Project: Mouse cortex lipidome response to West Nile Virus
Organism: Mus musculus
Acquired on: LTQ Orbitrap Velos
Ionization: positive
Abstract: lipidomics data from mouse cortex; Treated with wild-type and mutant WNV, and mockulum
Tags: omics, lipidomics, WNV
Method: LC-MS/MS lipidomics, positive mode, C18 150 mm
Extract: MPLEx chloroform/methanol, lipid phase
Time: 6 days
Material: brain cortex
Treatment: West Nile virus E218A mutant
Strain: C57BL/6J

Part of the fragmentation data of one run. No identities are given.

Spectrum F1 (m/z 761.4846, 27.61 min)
peak_mz    abundance
---------------------
125.000    4
135.080    17
149.096    9
151.075    30
163.148    6
165.091    3
184.073    69
185.077    7
189.127    3
191.143    100
192.146    3
207.138    18

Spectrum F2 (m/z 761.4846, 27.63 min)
peak_mz    abundance
---------------------
184.011    6
207.035    9
410.143    9
508.314    3
548.126    11
604.256    4
642.302    7
660.473    8
698.431    85
716.405    100
743.342    5

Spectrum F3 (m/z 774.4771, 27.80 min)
peak_mz    abundance
---------------------
211.082    11
354.055    13
369.035    8
382.253    16
417.464    15
464.073    10
490.202    9
491.257    10
520.518    10
566.030    17
674.775    13
676.575    16
686.582    13
694.474    15
703.670    9
715.382    47
716.352    25
730.727    9
731.369    20
738.620    10
756.458    100
762.223    10

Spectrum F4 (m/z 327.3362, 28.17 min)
peak_mz    abundance
---------------------
129.026    3
177.002    4
214.183    4
244.984    5
251.022    100
253.158    11
263.257    3
267.102    9
269.004    6
281.292    15
285.265    3
292.195    5
295.144    3
299.133    4
309.257    18
310.250    5

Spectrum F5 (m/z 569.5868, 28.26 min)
peak_mz    abundance
---------------------
229.025    4
235.889    4
284.294    41
285.183    5
285.298    100
286.301    42

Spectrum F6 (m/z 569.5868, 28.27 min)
peak_mz    abundance
---------------------
284.245    59
285.259    100
286.261    54

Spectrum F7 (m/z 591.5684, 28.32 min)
peak_mz    abundance
---------------------
294.191    8
306.295    10
307.361    15
308.306    12
341.174    4
420.413    6
449.704    5
462.365    6
463.301    5
465.486    18
471.260    5
472.457    4
479.568    4
493.423    7
506.364    6
529.291    5
531.465    7
555.557    7
556.447    9
573.566    100
574.569    47
582.633    19

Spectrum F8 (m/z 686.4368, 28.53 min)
peak_mz    abundance
---------------------
231.056    6
304.189    6
347.061    5
402.227    6
403.164    6
416.008    13
430.080    7
431.162    7
432.146    17
446.239    7
466.458    6
523.924    5
545.512    100
546.512    40
594.268    11
602.327    6
614.536    6
644.395    5
668.641    19
669.359    30
670.154    5
672.158    15

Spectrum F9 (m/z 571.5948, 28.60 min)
peak_mz    abundance
---------------------
159.003    11
164.926    27
192.974    17
213.043    19
307.153    14
341.274    13
347.005    17
401.390    10
402.321    18
430.319    22
431.762    22
466.267    16
473.289    33
482.308    14
510.866    25
527.194    23
530.010    20
533.915    14
547.120    9
553.281    100
554.730    21
557.116    20

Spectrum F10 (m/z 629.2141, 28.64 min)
peak_mz    abundance
---------------------
150.015    12
163.159    10
177.066    10
271.202    40
289.300    30
341.380    100
342.278    57
344.333    11
346.134    63
389.215    12
396.310    9
470.724    17
509.697    19
524.670    17
530.818    25
544.495    42
546.539    29
555.565    24
573.883    37
585.214    39
590.497    14
611.783    14

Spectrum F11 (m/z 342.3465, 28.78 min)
peak_mz    abundance
---------------------
109.017    32
122.066    24
152.093    37
228.123    15
235.184    7
251.276    17
266.024    24
268.277    53
270.109    42
282.329    7
285.169    8
297.153    17
310.139    17
311.366    11
314.333    27
324.212    100
338.174    29

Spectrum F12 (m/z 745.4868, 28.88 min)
peak_mz    abundance
---------------------
393.736    20
410.226    27
437.253    11
451.433    8
461.309    8
463.397    14
553.353    11
554.472    100
555.364    94
557.559    9
610.610    10
621.668    8
646.698    13
647.564    9
653.366    12
659.996    13
682.632    9
698.436    8
700.388    22
713.491    15
719.687    16
726.665    8

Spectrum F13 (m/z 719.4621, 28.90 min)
peak_mz    abundance
---------------------
135.080    15
136.083    6
149.095    4
163.147    4
184.073    5
191.143    100
192.146    73
193.149    15
621.487    7
719.460    46

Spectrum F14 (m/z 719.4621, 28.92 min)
peak_mz    abundance
---------------------
191.173    8
282.161    15
344.359    8
407.203    7
437.195    40
463.217    44
500.248    9
501.392    23
530.416    8
533.404    7
573.277    7
578.293    13
621.518    68
646.522    18
662.443    11
664.419    16
675.532    7
676.411    10
683.486    8
701.335    34
702.466    100
703.321    7

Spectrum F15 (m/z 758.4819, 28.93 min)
peak_mz    abundance
---------------------
98.980     5
149.045    29
152.988    5
181.215    5
184.073    100
199.184    5
221.084    14
221.972    6
225.043    7
227.200    6
255.232    9
281.052    22
299.062    23
341.017    9
344.976    11
359.028    11
492.252    6
586.028    5
637.791    5
673.750    5

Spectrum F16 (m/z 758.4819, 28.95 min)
peak_mz    abundance
---------------------
184.074    18
255.045    9
281.054    78
355.137    12
392.377    10
429.097    49
503.033    69
564.916    8
573.464    25
600.092    8
616.491    10
617.443    35
660.549    20
673.393    9
695.491    24
698.574    26
700.295    8
702.368    9
716.223    12
723.415    18
740.521    100
741.352    18

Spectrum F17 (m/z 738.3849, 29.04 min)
peak_mz    abundance
---------------------
392.184    20
399.174    16
424.316    19
548.202    53
549.222    27
596.614    51
597.476    20
603.267    23
614.374    19
618.400    55
639.641    100
640.676    79
652.556    39
655.630    19
657.500    87
676.668    22
683.460    31
695.397    30
696.370    17
719.698    28
720.623    70
734.164    39

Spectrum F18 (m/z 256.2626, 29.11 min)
peak_mz    abundance
---------------------
98.029     7
102.110    36
116.138    25
149.181    8
153.085    21
156.050    11
158.202    31
168.122    5
169.156    7
172.168    7
186.038    17
196.089    30
201.139    15
209.941    12
214.157    16
220.103    7
221.181    7
227.265    6
229.212    13
237.191    14
238.189    100
239.182    48

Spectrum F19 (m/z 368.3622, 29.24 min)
peak_mz    abundance
---------------------
137.133    9
176.223    10
214.057    7
219.180    8
270.289    8
274.297    7
278.276    13
284.307    11
307.340    10
308.216    9
310.234    10
314.688    7
322.266    7
323.337    7
326.325    18
327.213    20
332.338    13
333.377    16
336.391    60
338.376    12
350.255    100
351.301    25

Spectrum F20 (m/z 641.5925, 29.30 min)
peak_mz    abundance
---------------------
169.132    3
184.956    3
341.365    20
343.180    6
350.689    7
357.139    14
358.773    3
385.296    5
408.242    12
456.532    5
459.301    7
498.154    10
503.510    8
543.301    15
555.654    4
556.560    3
581.674    7
585.424    14
598.487    11
623.413    10
624.223    4
641.583    100

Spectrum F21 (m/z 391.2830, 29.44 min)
peak_mz    abundance
---------------------
109.102    16
121.008    6
148.979    36
158.967    23
170.207    26
203.181    33
208.180    10
219.274    20
255.104    19
275.926    27
282.308    21
291.273    12
293.133    23
294.301    35
299.213    31
307.279    39
308.070    39
309.288    25
320.954    15
360.414    29
374.268    100
376.687    32

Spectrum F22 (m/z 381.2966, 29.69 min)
peak_mz    abundance
---------------------
219.181    3
242.223    4
264.085    5
267.267    4
268.066    4
269.183    8
287.343    7
293.079    4
321.299    12
322.250    5
325.286    4
335.223    8
337.311    10
339.332    5
340.262    5
345.819    7
352.178    3
363.365    100
364.366    6

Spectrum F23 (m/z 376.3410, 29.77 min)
peak_mz    abundance
---------------------
99.106     16
117.091    23
139.164    15
152.047    20
186.087    15
234.181    18
249.127    38
255.093    27
256.021    19
259.986    17
285.258    13
288.161    25
290.958    22
292.210    23
293.278    29
302.183    17
313.170    11
319.173    26
320.309    16
331.136    19
358.193    100
360.261    15

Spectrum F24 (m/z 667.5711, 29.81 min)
peak_mz    abundance
---------------------
208.253    40
214.199    30
227.247    31
263.130    29
291.157    45
299.094    52
371.445    46
509.269    55
518.935    52
523.678    60
538.352    23
554.358    35
556.287    44
561.567    16
569.350    27
610.382    62
611.379    100
623.263    23
637.193    22
638.397    30
649.531    64
665.568    26

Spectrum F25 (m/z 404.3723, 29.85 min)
peak_mz    abundance
---------------------
137.018    30
138.022    5
329.242    17
330.246    100
387.268    3
404.377    10

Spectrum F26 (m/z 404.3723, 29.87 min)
peak_mz    abundance
---------------------
104.985    4
136.948    13
321.295    4
329.279    18
330.189    100
331.112    4
341.239    4
386.421    8
387.205    12

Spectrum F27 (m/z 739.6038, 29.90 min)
peak_mz    abundance
---------------------
184.016    26
370.173    14
434.391    17
437.345    14
470.048    25
485.348    17
512.362    14
547.724    17
550.411    22
553.457    15
557.620    18
599.910    24
601.597    20
666.291    26
677.974    14
680.211    19
681.621    19
696.483    15
697.554    20
721.450    14
722.644    100
723.599    33

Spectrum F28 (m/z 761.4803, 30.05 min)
peak_mz    abundance
---------------------
125.000    5
184.073    100
185.076    12
219.174    16

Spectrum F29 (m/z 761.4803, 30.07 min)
peak_mz    abundance
---------------------
183.985    14
203.099    7
219.114    100
403.356    3
520.136    4
576.099    6
632.365    9
687.529    23
688.371    16
743.638    11
744.425    19

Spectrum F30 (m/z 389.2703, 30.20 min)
peak_mz    abundance
---------------------
170.037    11
186.145    3
206.014    27
306.175    52
372.246    100

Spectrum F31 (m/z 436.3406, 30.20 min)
peak_mz    abundance
---------------------
98.984     100
128.953    6
143.174    3
149.023    4
154.122    9
155.125    5
155.897    9
171.150    8
200.237    3
208.954    4
210.950    15
211.951    4
212.947    12
251.047    9
278.961    3
280.145    3
330.921    3
418.287    6
436.346    14

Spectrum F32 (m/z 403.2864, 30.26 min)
peak_mz    abundance
---------------------
170.026    10
200.219    3
205.990    25
264.227    5
320.178    53
329.228    9
366.344    5
384.321    7
386.240    100

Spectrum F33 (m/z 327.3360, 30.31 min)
peak_mz    abundance
---------------------
174.979    9
197.172    5
250.990    100
255.046    5
267.098    6
269.072    5
280.348    3
281.246    30
282.184    5
285.109    7
299.304    5
309.179    30
310.230    7

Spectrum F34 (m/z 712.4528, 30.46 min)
peak_mz    abundance
---------------------
171.075    19
359.230    21
372.100    24
405.668    17
409.341    19
427.814    16
455.317    12
494.253    11
525.504    12
540.545    16
571.510    100
591.659    27
602.201    13
613.519    13
614.528    55
653.450    15
654.423    33
664.024    15
670.808    13
681.273    15
693.560    15
694.417    38

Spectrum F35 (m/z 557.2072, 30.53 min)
peak_mz    abundance
---------------------
183.155    12
339.952    14
539.496    18
540.145    100

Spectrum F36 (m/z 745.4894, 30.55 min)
peak_mz    abundance
---------------------
115.075    4
117.091    5
163.111    10
184.073    33
219.174    100
463.220    5
745.483    10

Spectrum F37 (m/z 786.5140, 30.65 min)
peak_mz    abundance
---------------------
139.076    6
144.994    6
147.195    6
184.073    100
207.996    16
225.095    6
265.154    6
284.296    7
331.292    5
341.303    12
360.071    6
562.971    7
645.495    8
743.397    11
773.531    6

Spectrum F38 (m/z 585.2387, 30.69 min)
peak_mz    abundance
---------------------
232.896    3
250.031    3
341.372    5
372.261    6
385.169    3
391.319    3
467.016    5
470.305    3
473.024    3
497.343    3
500.576    4
510.494    8
521.531    100
522.549    11
525.303    5
539.492    31
540.377    5
541.455    4
566.625    15
567.411    25
568.249    12
576.480    71

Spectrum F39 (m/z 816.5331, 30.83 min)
peak_mz    abundance
---------------------
341.366    4
639.524    7
657.477    5
675.667    16
716.654    4
729.418    9
737.468    9
755.574    5
757.504    18
773.564    8
780.590    22
797.951    6
798.563    100
799.595    3

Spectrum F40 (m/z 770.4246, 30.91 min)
peak_mz    abundance
---------------------
205.989    5
223.067    11
341.245    4
548.419    19
629.401    18
647.387    7
727.396    100
753.501    7

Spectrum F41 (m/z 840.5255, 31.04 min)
peak_mz    abundance
---------------------
207.954    8
341.262    11
621.472    3
622.324    7
632.377    5
633.607    14
655.659    20
657.505    4
663.536    4
681.540    13
699.521    38
717.532    8
740.586    5
742.578    12
753.568    19
779.669    5
781.520    40
782.340    5
797.501    29
804.546    18
822.511    100
823.257    12

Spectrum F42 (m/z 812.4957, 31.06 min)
peak_mz    abundance
---------------------
183.971    7
207.880    49
323.149    7
449.438    11
578.591    6
590.482    15
594.479    6
605.634    38
627.608    38
629.048    13
640.644    15
653.510    16
671.583    75
714.667    42
725.443    71
726.970    9
738.630    6
753.513    98
769.564    33
776.497    11
794.471    100
795.338    7

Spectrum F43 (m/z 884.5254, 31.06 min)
peak_mz    abundance
---------------------
131.085    4
167.979    4
184.073    100
185.077    6
341.305    23
421.196    9
465.231    3
508.277    9
513.234    6
535.206    4
600.232    12
699.520    5
701.467    7
796.450    23
797.506    62
866.487    11

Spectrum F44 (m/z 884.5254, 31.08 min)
peak_mz    abundance
---------------------
184.145    3
421.256    5
508.362    7
600.332    14
681.634    6
699.564    19
743.631    6
796.489    37
797.574    85
798.380    5
824.544    5
825.508    20
841.354    7
848.656    10
852.598    3
866.539    100
867.635    4

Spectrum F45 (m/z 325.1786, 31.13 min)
peak_mz    abundance
---------------------
109.108    3
125.111    4
142.167    4
156.073    5
163.121    4
170.099    3
177.229    3
184.117    4
198.164    7
205.191    7
212.235    5
226.279    8
240.239    5
254.248    4
255.135    3
268.304    7
269.241    5
289.249    54
290.270    30
306.342    3
307.263    100
308.278    29

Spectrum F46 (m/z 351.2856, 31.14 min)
peak_mz    abundance
---------------------
146.028    6
163.172    8
229.082    32
239.261    17
267.146    18
270.144    18
290.101    6
293.067    24
305.278    44
309.266    7
325.048    8
334.309    100

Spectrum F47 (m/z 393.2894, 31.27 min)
peak_mz    abundance
---------------------
95.085     5
109.101    4
149.023    56
150.026    62
151.027    24
155.010    5
167.033    4
168.037    3
217.016    4
219.174    17
295.318    7
305.295    11
375.373    100

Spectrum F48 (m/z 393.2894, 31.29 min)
peak_mz    abundance
---------------------
113.139    11
148.957    16
150.041    18
150.951    15
219.239    3
261.158    4
279.334    3
280.265    18
281.052    19
305.165    4
337.131    5
347.287    4
349.234    5
357.320    4
375.389    100

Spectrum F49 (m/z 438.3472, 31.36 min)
peak_mz    abundance
---------------------
392.300    18
393.248    100
420.278    11
421.323    5

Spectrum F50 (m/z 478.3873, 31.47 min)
peak_mz    abundance
---------------------
125.000    100
128.953    41
134.976    16
181.167    16
184.073    93
184.933    16
215.812    15
279.076    18
295.276    42
318.896    17
384.121    16
430.896    17
460.328    22
461.446    33

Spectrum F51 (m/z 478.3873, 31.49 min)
peak_mz    abundance
---------------------
184.017    7
243.155    6
254.284    6
278.311    5
320.956    8
348.771    8
355.125    7
363.169    8
369.676    7
391.215    7
392.912    20
396.128    6
398.439    7
407.825    6
415.362    7
432.325    7
433.410    21
442.419    9
443.450    10
459.726    6
460.394    100
461.308    60

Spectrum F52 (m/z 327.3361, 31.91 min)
peak_mz    abundance
---------------------
175.019    9
251.020    100
253.225    5
267.267    5
268.272    7
291.316    4
299.277    5
309.259    22
310.311    5

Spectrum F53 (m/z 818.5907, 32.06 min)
peak_mz    abundance
---------------------
184.073    100
199.827    4
273.120    3
557.560    3
677.472    11
695.484    4
757.440    5
775.466    6

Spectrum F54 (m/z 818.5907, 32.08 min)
peak_mz    abundance
---------------------
184.018    5
496.524    5
536.235    6
633.628    54
651.537    6
659.549    10
660.525    7
677.592    33
678.548    7
695.535    15
718.689    6
720.642    8
731.650    12
749.785    6
757.621    4
759.611    9
760.653    10
775.567    38
784.832    5
792.302    5
800.480    100
801.614    4

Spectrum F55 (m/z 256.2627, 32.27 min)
peak_mz    abundance
---------------------
57.014     8
74.095     8
85.111     20
88.115     96
112.958    17
116.153    9
123.116    13
127.038    7
130.171    47
136.118    9
154.201    16
155.867    13
172.190    29
185.181    23
186.198    8
197.098    16
198.090    66
199.186    7
211.777    17
219.979    37
229.237    20
239.149    100

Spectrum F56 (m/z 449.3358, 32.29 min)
peak_mz    abundance
---------------------
179.181    3
235.043    4
364.063    6
377.189    3
385.225    3
386.234    3
389.207    4
404.430    12
413.398    3
431.314    100
432.303    14
433.237    8

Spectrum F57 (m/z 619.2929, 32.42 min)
peak_mz    abundance
---------------------
361.222    10
417.284    13
473.329    7
507.185    20
533.195    3
563.287    67
589.313    100

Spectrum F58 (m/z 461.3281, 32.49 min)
peak_mz    abundance
---------------------
206.078    4
208.102    8
322.299    34
360.228    9
378.230    24
443.356    77
444.309    100

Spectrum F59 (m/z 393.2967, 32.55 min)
peak_mz    abundance
---------------------
114.031    11
137.128    13
149.063    21
150.014    8
154.976    20
179.128    13
197.029    11
237.232    9
239.013    13
263.076    11
265.297    12
280.129    15
281.150    95
307.904    31
329.185    7
333.095    16
335.070    13
356.338    8
361.362    8
363.071    10
374.700    26
375.336    100

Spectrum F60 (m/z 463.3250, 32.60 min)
peak_mz    abundance
---------------------
208.046    6
210.025    6
322.318    30
323.321    11
362.287    8
379.285    8
380.253    20
444.357    25
445.329    100
446.313    88

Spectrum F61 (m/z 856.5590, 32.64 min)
peak_mz    abundance
---------------------
183.981    13
465.265    4
473.745    3
572.170    16
574.306    3
671.659    8
697.697    5
715.573    11
736.605    3
769.489    100
770.485    11
771.339    5
793.626    4
797.552    4
798.439    4
813.512    9
820.654    8
838.601    42
851.820    4
856.562    51

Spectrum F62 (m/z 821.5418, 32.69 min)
peak_mz    abundance
---------------------
125.000    6
184.073    100
185.076    10
384.152    18
385.155    12
603.323    3

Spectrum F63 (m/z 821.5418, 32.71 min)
peak_mz    abundance
---------------------
183.938    47
384.243    31
385.132    12
537.807    9
539.276    8
565.349    5
602.392    65
603.370    100
662.448    7
665.461    7
680.521    28
698.487    16
718.300    5
723.450    16
734.596    6
762.976    14
763.675    7
777.457    16
778.497    22
803.638    45
804.599    5
812.869    6
